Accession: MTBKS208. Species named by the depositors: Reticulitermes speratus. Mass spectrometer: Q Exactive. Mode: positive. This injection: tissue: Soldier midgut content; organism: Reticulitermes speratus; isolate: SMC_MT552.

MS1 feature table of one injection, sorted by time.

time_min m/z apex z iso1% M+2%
16.04 414.2696 2.6e4 - - -
16.04 350.3264 2.4e4 - - -
16.04 342.2637 2.3e4 - - -
16.06 238.9072 2.9e4 - - -
16.10 274.2738 2.2e4 - - -
16.13 328.9150 1.0e5 1 22 51
16.13 327.9191 4.6e4 - - -
16.13 357.8769 3.0e4 - - -
16.13 326.9198 2.3e4 - - -
16.13 354.8795 2.2e4 - - -
16.16 352.3208 5.1e4 - - -
16.16 512.3309 3.4e4 - - -
16.16 295.1492 2.6e4 - - -
16.16 430.3894 2.6e4 - - -
16.16 397.3314 2.2e4 - - -
16.22 428.3736 6.6e4 1 35 -
16.25 480.2345 2.6e4 - - -
16.25 395.2767 2.3e4 - - -
16.25 425.9146 2.3e4 - - -
16.25 346.9748 2.1e4 - - -
16.31 653.4150 2.3e4 - - -
16.33 331.9155 2.1e4 - - -
16.38 284.3311 6.7e4 - - -
16.38 676.2981 3.1e4 - - -
16.38 251.1852 2.2e4 - - -
16.38 238.9524 2.2e4 - - -
16.40 336.9092 3.3e4 - - -
16.40 322.8684 2.4e4 - - -
16.43 390.3130 6.0e4 - - -
16.43 299.2581 2.2e4 - - -
16.45 354.3364 6.2e4 - - -
16.48 651.4430 1.3e5 1 30 -
16.48 251.1433 1.2e5 1 13 -
16.48 342.9629 2.2e4 - - -
16.51 610.3356 3.8e4 - - -
16.51 436.3423 2.4e4 - - -
16.54 682.3635 9.1e4 1 32 -
16.54 675.2616 8.3e4 1 38 -
16.54 697.3637 5.3e4 - - -
16.54 659.2895 4.0e4 - - -
16.58 746.5627 2.6e4 - - -
16.58 555.3539 2.6e4 - - -
16.58 371.3156 2.3e4 - - -
16.62 828.5164 2.8e4 - - -
16.72 323.9316 3.3e4 - - -
16.74 477.2235 3.8e4 - - -
16.74 314.3416 3.2e4 - - -
16.74 436.3421 2.2e4 - - -
16.77 354.3364 9.0e4 - - -
16.77 491.2924 3.9e4 - - -
16.77 692.4499 3.7e4 - - -
16.77 658.4381 3.3e4 - - -
16.77 480.2342 2.1e4 - - -
16.81 355.1055 2.9e4 - - -
16.81 508.3187 2.5e4 - - -
16.84 425.9147 2.7e4 - - -
16.87 270.2791 4.7e4 - - -
16.87 356.0757 2.4e4 - - -
16.89 441.8886 2.4e4 - - -
16.92 339.1315 4.9e4 - - -
16.92 385.2199 2.7e4 - - -
16.92 310.2739 2.2e4 - - -
16.95 268.2271 3.7e4 - - -
16.95 330.0084 2.8e4 - - -
16.95 360.1917 2.1e4 - - -
16.98 474.1355 2.6e4 - - -
17.00 396.2510 3.1e4 - - -
17.00 341.9046 3.0e4 - - -
17.00 344.9850 2.6e4 - - -
17.00 352.3208 2.3e4 - - -
17.00 338.0089 2.2e4 - - -
17.03 241.2037 2.3e4 - - -
17.05 608.3857 1.0e5 - - -
17.05 423.4309 5.1e4 - - -
17.05 335.0327 2.3e4 - - -
17.05 233.9597 2.1e4 - - -
17.08 379.2489 4.8e4 - - -
17.08 441.8886 2.4e4 - - -
17.14 524.3715 2.9e4 - - -
17.14 475.3872 2.8e4 - - -
17.14 316.9865 2.8e4 - - -
17.17 304.2300 4.3e4 - - -
17.19 702.5366 2.4e4 - - -
17.19 429.3365 2.4e4 - - -
17.22 350.9824 1.1e5 - - -
17.22 378.9781 8.7e4 - - -
17.22 380.0165 6.8e4 - - -
17.22 393.0656 6.1e4 - - -
17.22 377.0184 5.0e4 - - -
17.22 223.9884 4.4e4 - - -
17.22 317.9358 4.1e4 - - -
17.22 359.9470 3.7e4 - - -
17.22 226.0121 2.7e4 - - -
17.22 261.9175 2.5e4 - - -
17.22 565.3626 2.3e4 - - -
17.22 326.9200 2.1e4 - - -
17.24 358.9957 2.5e4 - - -
17.31 436.3423 3.7e4 - - -
17.31 832.2413 3.5e4 - - -
17.31 330.0084 2.5e4 - - -
17.35 336.3262 7.5e4 - - -
17.35 460.4000 4.6e4 - - -
17.35 392.9938 2.8e4 - - -
17.35 401.7638 2.2e4 - - -
17.37 376.3186 4.3e4 - - -
17.37 784.4901 2.4e4 - - -
17.39 262.0691 2.7e4 - - -
17.39 241.1224 2.2e4 - - -
17.42 499.2055 3.9e4 - - -
17.42 609.3907 3.8e4 - - -
17.42 430.2436 2.9e4 - - -
17.42 306.2635 2.2e4 - - -
17.45 441.8885 2.3e4 - - -
17.45 251.0468 2.2e4 - - -
17.51 653.4152 2.5e4 - - -
17.53 322.8686 2.2e4 - - -
17.56 371.1012 5.3e4 - - -
17.56 342.2638 2.5e4 - - -
17.56 342.9628 2.4e4 - - -
17.58 554.1762 1.0e5 1 48 35
17.58 304.2666 4.8e4 - - -
17.58 698.4376 4.3e4 - - -
17.62 678.4616 9.6e4 - - -
17.62 318.2275 2.5e4 - - -
17.65 295.1489 3.0e4 - - -
17.65 332.0681 2.3e4 - - -
17.65 227.2006 2.2e4 - - -
17.69 399.3947 6.2e4 - - -
17.71 304.2300 3.9e4 - - -
17.71 319.2993 3.6e4 - - -
17.71 702.5363 3.5e4 - - -
17.71 401.7635 3.0e4 - - -
17.71 238.9073 2.7e4 - - -
17.71 239.1431 2.1e4 - - -
17.76 266.1228 2.4e4 - - -
17.80 357.3000 3.5e4 - - -
17.82 265.1953 1.1e5 - - -
17.82 425.9145 2.2e4 - - -
17.82 346.9845 2.2e4 - - -
17.85 496.3844 2.8e4 - - -
17.88 268.2271 4.8e4 - - -
17.88 238.2165 3.3e4 - - -
17.88 343.2842 2.9e4 - - -
17.88 328.9149 2.6e4 - - -
17.88 249.1848 2.6e4 - - -
17.90 441.2538 5.5e4 - - -
17.90 453.2063 5.0e4 - - -
17.90 407.2580 3.0e4 - - -
17.90 316.9395 2.3e4 - - -
17.90 326.9197 2.2e4 - - -
17.94 265.2525 1.1e5 - - -
17.94 366.2314 4.8e4 - - -
17.94 382.2041 3.3e4 - - -
17.94 322.8684 2.6e4 - - -
17.94 247.2418 2.5e4 - - -
17.94 490.8200 2.4e4 - - -
17.94 372.8828 2.4e4 - - -
17.97 251.1852 2.4e4 - - -
17.97 297.0825 2.2e4 - - -
17.97 447.2303 2.2e4 - - -
18.00 664.4553 3.6e4 - - -
18.00 304.1759 3.2e4 - - -
18.00 794.3255 2.6e4 - - -
18.00 687.2017 2.5e4 - - -
18.00 414.1730 2.3e4 - - -
18.03 681.2536 2.7e4 - - -
18.03 246.1700 2.2e4 - - -
18.05 414.3215 5.1e4 - - -
18.05 394.3527 2.2e4 - - -
18.08 524.3714 1.2e5 1 25 -
18.08 533.8422 4.4e4 - - -
18.08 304.2300 4.0e4 - - -
18.08 354.3366 2.2e4 - - -
18.10 585.4125 9.6e4 1 34 -
18.10 601.3871 3.0e4 - - -
18.10 222.1700 2.5e4 - - -
18.10 385.2198 2.3e4 - - -
18.14 545.4206 1.2e5 1 36 -
18.14 740.4643 3.3e4 - - -
18.14 555.3538 2.8e4 - - -
18.14 657.3938 2.7e4 - - -
18.17 512.3308 3.0e4 - - -
18.17 513.3340 2.7e4 - - -
18.17 480.2342 2.7e4 - - -
18.17 283.2253 2.6e4 - - -
18.17 306.8943 2.4e4 - - -
18.17 917.5720 2.1e4 - - -
18.20 457.3677 8.0e4 - - -
18.20 420.3191 3.3e4 - - -
18.20 565.3626 3.0e4 - - -
18.20 415.3417 2.4e4 - - -
18.23 656.3905 6.0e4 - - -
18.26 298.8776 2.4e4 - - -
18.34 225.1023 3.9e4 - - -
18.34 335.2218 2.6e4 - - -
18.34 514.3529 2.4e4 - - -
18.34 332.0681 2.2e4 - - -
18.37 422.3630 2.4e4 - - -
18.39 622.4075 3.3e4 - - -
18.39 555.8550 2.3e4 - - -
